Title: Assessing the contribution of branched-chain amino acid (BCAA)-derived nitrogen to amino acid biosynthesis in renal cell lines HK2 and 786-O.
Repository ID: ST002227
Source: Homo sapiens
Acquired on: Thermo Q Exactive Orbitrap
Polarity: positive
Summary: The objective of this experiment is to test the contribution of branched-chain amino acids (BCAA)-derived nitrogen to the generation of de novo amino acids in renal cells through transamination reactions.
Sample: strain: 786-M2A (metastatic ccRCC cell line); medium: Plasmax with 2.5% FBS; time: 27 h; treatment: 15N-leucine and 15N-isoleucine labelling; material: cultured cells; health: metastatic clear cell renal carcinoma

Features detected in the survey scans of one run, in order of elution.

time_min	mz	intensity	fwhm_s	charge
7.99	148.096	2.5e5	27	-
7.99	212.105	1.5e5	33	-
7.99	199.082	9.1e4	18	-
7.99	225.123	8.6e4	65	-
8.01	277.088	1.0e6	22	1
8.01	291.021	1.7e5	18	-
8.01	289.256	1.7e5	104	-
8.01	139.050	1.3e5	10	-
8.01	112.120	1.2e5	104	-
8.03	136.075	9.0e5	15	-
8.03	199.180	9.9e4	103	-
8.03	173.020	9.9e4	14	-
8.05	269.039	2.6e5	20	-
8.07	130.086	2.7e5	114	-
8.07	197.089	2.1e5	19	-
8.07	162.093	1.2e5	13	-
8.07	348.028	9.2e4	80	-
8.09	247.128	1.5e5	20	-
8.09	212.062	1.1e5	25	-
8.09	162.135	9.7e4	28	-
8.09	156.101	9.0e4	67	-
8.11	158.096	9.5e4	88	-
8.11	131.106	9.0e4	66	-
8.14	167.106	9.8e4	88	-
8.16	146.165	9.6e5	59	-
8.16	335.157	2.1e5	85	-
8.16	462.145	9.1e4	60	-
8.22	88.075	6.6e5	10	-
8.22	280.164	2.5e5	105	-
8.22	132.065	9.1e4	32	-
8.22	88.050	8.8e4	73	-
8.24	140.010	3.5e5	112	-
8.24	344.034	2.4e5	112	-
8.24	162.106	2.0e5	8	-
8.24	170.096	1.0e5	79	-
8.26	98.984	7.3e5	44	-
8.26	234.133	2.7e5	115	-
8.28	112.070	1.1e5	84	-
8.28	221.138	9.9e4	44	-
8.30	166.097	2.4e5	110	-
8.30	277.198	1.4e5	101	-
8.33	241.154	9.8e5	132	-
8.33	147.983	2.4e5	81	-
8.33	253.179	2.1e5	114	-
8.33	159.065	1.2e5	49	-
8.33	210.169	1.1e5	63	-
8.33	189.073	1.0e5	56	-
8.35	117.102	8.5e4	46	-
8.37	88.075	6.8e5	17	-
8.37	117.066	1.7e5	30	-
8.37	348.989	1.2e5	42	-
8.37	144.927	1.2e5	43	-
8.37	155.117	1.1e5	99	-
8.39	125.107	2.0e5	112	-
8.39	128.143	9.1e4	94	-
8.41	240.107	1.4e5	17	-
8.41	413.265	1.2e5	68	-
8.41	187.999	1.2e5	54	-
8.43	309.203	3.4e5	72	-
8.43	344.090	2.1e5	19	-
8.43	180.086	1.2e5	23	-
8.43	316.187	1.2e5	48	-
8.45	202.921	9.8e4	39	-
8.52	98.984	6.2e5	5	-
8.52	234.917	2.8e5	37	-
8.52	151.032	1.7e5	115	-
8.52	128.107	1.6e5	88	-
8.52	168.946	1.5e5	36	-
8.52	350.986	1.2e5	38	-
8.52	200.200	9.8e4	95	-
8.54	263.073	4.0e5	38	1
8.54	190.049	1.6e5	85	-
8.56	136.075	9.0e5	50	-
8.56	274.909	1.4e5	30	-
8.62	556.440	1.1e5	71	-
8.66	88.075	6.5e5	6	-
8.71	338.265	1.1e5	66	-
8.71	323.159	1.0e5	33	-
8.73	145.985	4.4e5	87	-
8.73	134.081	2.0e5	27	-
8.73	146.081	1.5e5	28	-
8.73	101.107	1.0e5	95	-
8.73	120.060	9.3e4	21	-
8.75	244.078	3.8e5	37	-
8.75	306.180	1.4e5	108	-
8.75	269.993	1.2e5	13	-
8.77	126.022	9.9e5	4	-
8.77	288.252	8.4e5	131	-
8.77	316.284	2.6e5	109	-
8.77	405.198	2.6e5	101	-
8.77	304.299	1.2e5	21	-
8.77	228.268	1.2e5	38	-
8.77	614.482	1.0e5	92	-
8.77	94.065	9.7e4	117	-
8.79	164.029	5.5e5	13	-
8.79	310.234	3.7e5	85	-
8.79	305.069	2.2e5	9	-
8.79	139.050	1.7e5	48	-
8.79	127.086	1.7e5	119	-
8.79	247.226	9.2e4	92	-
8.79	131.118	8.4e4	33	-
8.81	375.116	3.0e5	11	-
8.81	446.065	1.6e5	18	-
8.81	223.096	1.4e5	101	-
8.81	237.169	1.2e5	79	-
8.81	204.056	1.1e5	29	-
8.81	98.060	1.1e5	16	-
8.81	147.162	1.0e5	15	-
8.81	168.076	9.9e4	10	-
8.81	120.078	8.9e4	14	-
8.83	311.025	2.7e5	8	-
8.83	141.138	2.6e5	31	-
8.83	251.175	1.5e5	101	-
8.83	133.099	8.5e4	14	-
8.85	161.092	3.6e5	18	-
8.85	234.064	2.0e5	33	-
8.85	408.367	1.8e5	117	-
8.85	448.062	1.7e5	19	-
8.85	257.149	1.7e5	106	-
8.85	143.081	1.5e5	38	-
8.85	121.062	1.4e5	20	-
8.85	198.112	1.3e5	105	-
8.87	233.063	3.0e5	15	-
8.87	128.070	1.5e5	110	-
8.87	220.177	1.0e5	34	-
8.87	458.021	9.7e4	6	-
8.87	225.134	9.0e4	40	-
8.89	381.072	6.2e5	25	-
8.89	276.195	6.2e5	126	-
8.89	193.094	5.7e5	35	-
8.89	406.131	5.3e5	28	1
8.89	229.118	3.1e5	57	-
8.89	316.981	2.9e5	11	-
8.89	122.096	1.8e5	111	-
8.89	260.221	1.8e5	104	-
8.89	452.393	1.6e5	88	-
8.89	292.102	1.4e5	18	-
8.89	144.993	1.3e5	32	-
8.89	189.123	1.3e5	28	-
8.89	414.139	9.9e4	13	-
8.89	139.086	9.6e4	68	-
8.89	332.094	9.3e4	14	-
8.89	246.133	8.9e4	59	-
8.89	168.068	8.6e4	30	-
8.89	331.152	8.5e4	8	-
8.92	445.164	9.3e5	29	1
8.92	385.128	9.1e5	18	-
8.92	275.103	8.5e5	34	-
8.92	100.075	3.6e5	106	-
8.92	310.112	3.6e5	19	1
8.92	232.190	2.6e5	121	-
8.92	386.124	2.3e5	16	-
8.92	274.091	2.2e5	19	-
8.92	174.992	2.1e5	117	-
8.92	212.062	1.8e5	27	-
8.92	126.006	1.2e5	16	-
8.92	145.979	9.5e4	63	-
8.92	120.080	9.1e4	18	-
8.94	117.067	2.9e5	5	-
8.94	248.112	2.7e5	16	-
8.94	212.064	2.5e5	20	-
8.94	441.996	2.3e5	24	-
8.94	204.123	2.1e5	4	-
8.94	117.074	1.9e5	13	-
8.94	120.070	1.6e5	20	-
8.94	358.196	1.5e5	15	-
8.94	120.052	1.4e5	10	-
8.94	423.181	1.3e5	24	-
8.94	234.040	8.7e4	21	-
8.94	596.215	8.7e4	16	-
8.94	472.208	8.4e4	23	-
8.96	212.105	4.2e5	37	-
8.96	212.103	3.8e5	33	-
8.96	125.071	3.1e5	116	-
8.96	351.112	2.0e5	22	-
8.96	245.080	1.9e5	13	-
8.96	126.035	1.3e5	9	-
8.96	235.075	1.2e5	11	-
8.96	306.253	1.1e5	96	-
8.96	486.101	1.1e5	9	-
8.96	212.078	1.1e5	18	-
8.96	173.092	8.7e4	29	-
8.98	126.026	3.5e5	16	-
8.98	126.026	3.1e5	15	-
8.98	212.081	1.9e5	29	-
8.98	246.021	1.8e5	19	-
8.98	237.195	1.3e5	77	-
8.98	149.999	1.2e5	5	-
8.98	344.227	1.1e5	53	-
8.98	447.159	9.7e4	21	-
8.98	495.108	9.4e4	6	-
8.98	276.106	8.7e4	24	-
9.00	398.032	5.8e5	16	-
9.00	523.046	5.0e5	13	-
9.00	322.153	2.3e5	37	-
9.00	273.017	1.9e5	18	-
9.00	232.040	1.7e5	30	-
9.00	427.153	1.6e5	34	-
9.00	648.060	1.6e5	11	-
9.00	297.147	1.1e5	14	-
9.00	147.080	9.8e4	9	-
9.00	245.113	9.4e4	11	-
9.02	157.170	8.0e5	101	-
9.02	484.105	7.8e5	13	1
9.02	88.075	7.7e5	18	-
9.02	98.984	6.9e5	37	-
9.02	315.157	6.7e5	32	1
9.02	252.996	6.1e5	121	-
9.02	359.091	5.1e5	15	-
9.02	127.021	3.8e5	15	-
9.02	570.178	3.1e5	15	-
9.02	90.091	2.0e5	117	-
9.02	670.043	1.8e5	10	-
9.02	193.133	1.6e5	29	-
9.02	227.102	1.5e5	49	-
9.02	139.050	1.5e5	13	-
9.02	567.010	1.5e5	19	-
9.02	501.065	1.2e5	13	-
9.02	692.024	1.2e5	14	-
9.02	142.086	1.2e5	105	-
9.02	401.194	1.1e5	23	-
9.02	112.050	1.1e5	81	-
9.02	421.598	1.0e5	9	-
9.02	230.139	9.6e4	14	-
9.02	626.079	9.5e4	9	-
9.02	154.086	8.6e4	77	-
9.04	127.025	1.0e6	16	-
9.04	350.112	9.0e5	25	-
9.04	143.048	6.0e5	18	-
9.04	108.011	5.1e5	15	-
9.04	506.087	2.5e5	19	-
9.04	189.030	2.4e5	19	-
9.04	545.029	2.2e5	19	-
9.04	177.069	2.0e5	14	-
9.04	376.050	1.6e5	13	-
9.04	103.086	1.4e5	15	-
9.04	188.128	1.0e5	18	-
9.04	178.107	9.4e4	32	-
9.04	525.043	8.7e4	11	-
9.04	250.118	8.7e4	25	-
9.06	126.017	3.3e5	19	-
9.06	127.019	2.1e5	13	-
9.06	212.109	1.7e5	18	-
9.06	253.032	1.6e5	13	-
9.06	400.027	1.2e5	9	-
9.06	126.060	1.1e5	15	-
9.06	212.178	1.1e5	35	-
9.06	183.101	9.5e4	91	-
9.06	144.102	9.0e4	14	-
9.08	126.028	1.2e5	13	-
9.08	129.066	1.1e5	37	-
9.08	254.994	1.1e5	99	-
9.08	160.096	1.1e5	73	-
9.08	215.163	8.8e4	32	-
9.08	382.200	8.5e4	21	-
9.10	106.086	6.6e5	23	-
9.10	332.004	3.3e5	123	-
9.10	237.911	2.4e5	75	-
9.10	139.050	1.6e5	15	-
9.10	237.075	1.2e5	28	-
9.10	540.445	1.1e5	94	-
9.13	202.180	1.8e5	113	-
9.13	211.012	1.7e5	30	-
9.13	196.063	9.9e4	14	-
9.13	212.180	9.1e4	9	-
9.13	100.039	8.6e4	15	-
9.15	88.075	6.5e5	5	-
9.15	279.158	4.5e5	126	-
9.15	420.014	3.8e5	23	-
9.15	191.164	2.5e5	123	-
9.15	129.138	2.2e5	76	-
9.15	240.170	1.3e5	107	-
9.15	218.062	1.3e5	34	-
9.15	129.077	1.3e5	99	-
9.15	588.992	1.3e5	9	-
9.15	356.974	1.0e5	8	-
9.15	112.112	9.5e4	25	-
9.15	528.069	9.1e4	12	-
9.15	419.314	9.1e4	19	-
9.17	136.061	2.8e5	105	-
9.17	463.978	2.0e5	12	-
9.19	169.985	8.3e5	32	-
9.19	295.000	2.4e5	27	-
9.19	180.044	2.4e5	101	-
9.19	343.152	2.0e5	12	-
9.19	320.242	1.9e5	116	-
9.19	164.066	1.7e5	99	-
9.19	180.101	1.2e5	32	-
9.19	610.973	1.1e5	10	-
9.21	88.075	7.6e5	15	-
9.21	209.978	1.7e5	14	-
9.21	152.128	1.6e5	108	-
9.21	244.117	1.4e5	58	-
9.21	173.080	1.2e5	14	-
9.21	97.039	1.1e5	25	-
9.23	111.117	1.1e6	23	-
9.23	86.060	9.6e5	68	-
9.23	149.023	6.2e5	135	-
9.23	288.224	3.9e5	133	-
9.23	147.168	1.7e5	47	-
9.23	245.149	1.4e5	28	-
9.23	220.169	1.2e5	18	-
9.23	333.188	1.0e5	5	-
9.23	189.073	1.0e5	9	-
9.23	218.110	9.1e4	25	-
9.23	129.102	8.5e4	17	-
9.25	128.953	4.2e5	13	-
9.25	114.055	2.6e5	10	-
9.25	328.186	2.1e5	6	-
9.25	336.310	1.4e5	109	-
9.25	306.245	1.4e5	6	-
9.25	234.917	1.2e5	14	-
9.25	109.101	1.1e5	30	-
9.27	157.170	7.4e5	20	-
9.27	335.094	3.5e5	13	-
9.27	239.148	2.3e5	117	-
9.27	418.051	2.2e5	9	-
9.27	189.086	1.9e5	9	-
9.27	95.060	1.9e5	12	-
9.27	112.087	1.5e5	7	-
9.27	252.077	1.4e5	6	-
9.30	130.159	4.8e5	121	-
9.30	157.073	4.4e5	9	-
9.30	131.081	3.8e5	11	-
9.30	236.149	3.7e5	5	-
9.30	230.095	3.6e5	7	-
9.30	416.055	2.9e5	10	-
9.30	222.169	2.7e5	123	-
9.30	376.268	2.6e5	6	-
9.30	123.040	1.8e5	24	-
9.34	346.030	3.9e5	5	-
9.34	394.351	2.7e5	9	-
9.36	91.058	9.9e5	18	-
9.36	251.184	4.5e5	134	-
9.38	142.159	4.9e5	122	-
9.38	365.145	2.0e5	8	-
9.42	416.196	8.6e5	6	-
9.42	496.215	3.5e5	9	-
9.44	87.078	6.9e5	14	-
9.44	115.050	6.9e5	15	-
9.44	101.115	2.0e5	9	-
9.46	673.299	6.7e5	5	-
9.51	114.127	9.0e5	50	-
9.51	258.221	8.5e5	5	-
9.51	88.112	4.2e5	10	-
9.51	235.024	3.3e5	13	-
9.51	91.988	2.3e5	14	-
9.53	134.077	1.2e6	11	-
9.53	622.246	1.1e6	9	-
9.53	132.043	1.0e6	6	-
9.53	344.167	4.0e5	20	-
9.55	258.075	9.7e5	20	-
9.57	646.280	1.1e6	6	-
9.59	86.095	3.3e5	15	-
9.61	474.177	1.1e6	8	-
9.61	258.079	1.1e6	11	-
9.61	291.130	9.4e5	14	-
9.61	258.054	9.3e5	6	-
9.63	408.642	1.1e6	6	-
9.65	553.167	1.1e6	14	-
9.65	665.744	9.7e5	8	-
9.67	748.279	1.0e6	5	-
9.67	440.060	8.5e5	18	-
9.67	285.109	8.4e5	13	-
9.67	221.018	7.0e5	15	-
9.67	86.095	5.3e5	9	-
9.69	473.168	1.1e6	14	-
9.69	139.017	9.9e5	99	-
9.69	258.136	9.3e5	21	-
9.69	302.073	8.0e5	14	-
9.71	98.983	8.5e5	16	-
9.71	118.086	7.9e5	8	-
9.71	384.065	4.4e5	10	-
9.71	364.078	3.4e5	14	-
9.76	469.197	9.5e5	16	-
9.76	98.984	8.7e5	40	-
9.76	198.185	1.4e5	17	-
9.78	111.055	4.0e5	19	-
9.78	411.092	2.8e5	11	-
9.80	258.158	6.4e5	6	-
9.80	258.140	3.8e5	8	-
9.82	388.226	2.5e5	9	-
9.82	468.388	2.2e5	13	-
9.84	344.167	2.0e5	8	-
9.86	152.128	2.5e5	8	-
9.86	112.087	1.9e5	6	-
9.88	157.073	5.9e5	23	-
9.88	142.122	2.2e5	38	-
9.88	207.158	2.0e5	15	-
9.88	350.325	2.0e5	6	-
9.88	138.066	1.8e5	10	-
9.88	202.921	1.8e5	10	-
9.88	86.095	1.5e5	8	-
9.90	132.117	6.1e5	11	-
9.90	375.197	2.2e5	9	-
9.90	540.445	9.3e4	8	-
9.93	166.097	2.0e5	13	-
9.93	217.129	1.7e5	10	-
9.93	234.917	1.6e5	18	-
9.93	217.069	1.3e5	21	-
